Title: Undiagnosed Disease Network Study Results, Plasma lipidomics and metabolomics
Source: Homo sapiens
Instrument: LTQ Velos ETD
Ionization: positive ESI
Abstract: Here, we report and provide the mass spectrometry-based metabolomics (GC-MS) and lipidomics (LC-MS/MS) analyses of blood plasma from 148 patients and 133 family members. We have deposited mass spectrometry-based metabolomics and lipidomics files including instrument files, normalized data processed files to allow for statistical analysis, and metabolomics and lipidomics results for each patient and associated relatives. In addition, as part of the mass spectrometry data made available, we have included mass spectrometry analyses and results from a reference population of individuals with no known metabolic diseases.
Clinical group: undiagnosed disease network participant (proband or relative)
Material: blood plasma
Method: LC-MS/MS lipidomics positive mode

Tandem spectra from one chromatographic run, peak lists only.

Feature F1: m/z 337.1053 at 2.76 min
123.0417 ... 45%
125.0207 ... 16%
163.0731 ... 25%
173.0187 ... 58%
186.9122 ... 16%
193.0841 ... 60%
207.1005 ... 15%
223.0943 ... 100%
237.1098 ... 18%
249.1102 ... 33%
249.1465 ... 98%
255.0961 ... 18%
275.1626 ... 15%
277.1052 ... 24%
277.1416 ... 32%
279.1211 ... 18%
279.1557 ... 18%
319.1528 ... 37%

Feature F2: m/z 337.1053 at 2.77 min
123.0879 ... 13%
124.9661 ... 15%
163.0884 ... 12%
179.1003 ... 12%
192.9637 ... 14%
207.0792 ... 14%
223.0289 ... 46%
235.1802 ... 14%
237.0863 ... 28%
249.1798 ... 57%
255.0033 ... 57%
263.2085 ... 12%
275.2133 ... 19%
277.2025 ... 68%
279.1148 ... 22%
291.1079 ... 21%
293.3103 ... 13%
319.1803 ... 100%

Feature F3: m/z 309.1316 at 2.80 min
123.0631 ... 26%
137.1305 ... 13%
165.1806 ... 11%
179.1608 ... 28%
181.1312 ... 10%
193.0851 ... 14%
195.1301 ... 19%
207.2029 ... 14%
209.1577 ... 14%
221.1406 ... 22%
227.0361 ... 21%
235.0882 ... 12%
247.2380 ... 22%
249.1282 ... 52%
251.1062 ... 48%
263.1259 ... 17%
273.1466 ... 17%
291.1502 ... 100%

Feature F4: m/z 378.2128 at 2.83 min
85.0951 ... 14%
95.0830 ... 18%
99.0696 ... 71%
111.1298 ... 30%
113.1192 ... 53%
115.1566 ... 57%
123.1565 ... 31%
141.1095 ... 27%
142.1174 ... 21%
157.0331 ... 64%
231.1666 ... 24%
248.1423 ... 47%
290.2582 ... 19%
318.3246 ... 25%
320.1696 ... 20%
343.2533 ... 31%
360.3369 ... 81%
361.1924 ... 100%

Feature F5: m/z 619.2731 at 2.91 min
321.1566 ... 100%
375.1799 ... 5%
389.2607 ... 5%
429.3214 ... 5%
489.3795 ... 14%
503.2201 ... 4%
519.3221 ... 6%
521.2147 ... 6%
531.3312 ... 6%
545.3470 ... 7%
558.3636 ... 6%
559.3142 ... 14%
561.3188 ... 10%
583.3831 ... 4%
584.3203 ... 10%
600.7402 ... 15%
601.4937 ... 25%
602.4706 ... 8%

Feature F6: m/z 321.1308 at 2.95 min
146.1723 ... 7%
207.1807 ... 8%
221.1492 ... 6%
261.0840 ... 21%
263.1169 ... 10%
275.1903 ... 12%
277.1602 ... 5%
279.1361 ... 12%
285.2942 ... 10%
293.2266 ... 5%
302.3127 ... 7%
303.1780 ... 100%
304.1601 ... 11%

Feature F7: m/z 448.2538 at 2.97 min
99.0390 ... 16%
109.0777 ... 10%
111.1220 ... 9%
113.0175 ... 15%
115.0615 ... 18%
123.0697 ... 14%
124.9973 ... 12%
141.1643 ... 10%
157.0069 ... 12%
169.1039 ... 25%
204.1328 ... 10%
318.1985 ... 34%
371.2236 ... 9%
385.2940 ... 9%
403.3044 ... 9%
413.1213 ... 39%
431.2437 ... 100%
448.2598 ... 48%

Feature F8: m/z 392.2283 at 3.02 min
97.1306 ... 14%
99.0956 ... 18%
111.1265 ... 9%
113.0135 ... 23%
115.1509 ... 19%
123.1224 ... 14%
127.1039 ... 10%
153.0994 ... 9%
156.9728 ... 21%
262.1519 ... 8%
329.2804 ... 13%
332.2348 ... 11%
341.1379 ... 9%
356.2945 ... 9%
357.1894 ... 32%
373.2899 ... 10%
374.2954 ... 67%
375.1967 ... 100%

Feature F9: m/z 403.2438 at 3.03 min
123.0844 ... 14%
211.2312 ... 8%
255.0981 ... 17%
271.2396 ... 21%
283.2039 ... 13%
326.1989 ... 10%
329.2149 ... 21%
343.1134 ... 20%
345.2839 ... 21%
347.1664 ... 11%
357.2829 ... 17%
359.2618 ... 15%
361.2725 ... 14%
367.2686 ... 23%
368.2232 ... 21%
384.3575 ... 10%
385.2500 ... 100%
386.2192 ... 58%

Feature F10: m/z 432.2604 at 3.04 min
99.1198 ... 6%
111.0800 ... 4%
113.0512 ... 5%
123.1481 ... 4%
127.1075 ... 3%
153.1836 ... 3%
157.0955 ... 4%
167.0968 ... 3%
171.1532 ... 4%
302.3252 ... 5%
321.0693 ... 3%
355.1765 ... 8%
381.2543 ... 4%
387.3130 ... 4%
397.2549 ... 10%
414.2948 ... 17%
415.2444 ... 100%
432.2552 ... 14%

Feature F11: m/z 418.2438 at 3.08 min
123.0633 ... 8%
271.1872 ... 6%
275.1531 ... 7%
289.0297 ... 5%
295.0045 ... 7%
319.2327 ... 8%
323.1913 ... 5%
331.2899 ... 8%
359.2267 ... 20%
361.1838 ... 9%
373.3021 ... 25%
375.2333 ... 7%
377.0920 ... 7%
383.2602 ... 9%
384.1368 ... 12%
391.4826 ... 5%
401.1950 ... 100%
402.2254 ... 60%

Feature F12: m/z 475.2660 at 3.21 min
99.0049 ... 4%
113.0033 ... 8%
123.0522 ... 6%
137.1444 ... 4%
157.0916 ... 5%
169.0503 ... 4%
215.0672 ... 4%
303.1328 ... 3%
346.2988 ... 8%
399.2646 ... 8%
413.1832 ... 4%
416.2314 ... 4%
425.3015 ... 3%
431.2701 ... 6%
441.1854 ... 19%
457.4774 ... 4%
458.3754 ... 13%
459.2360 ... 100%
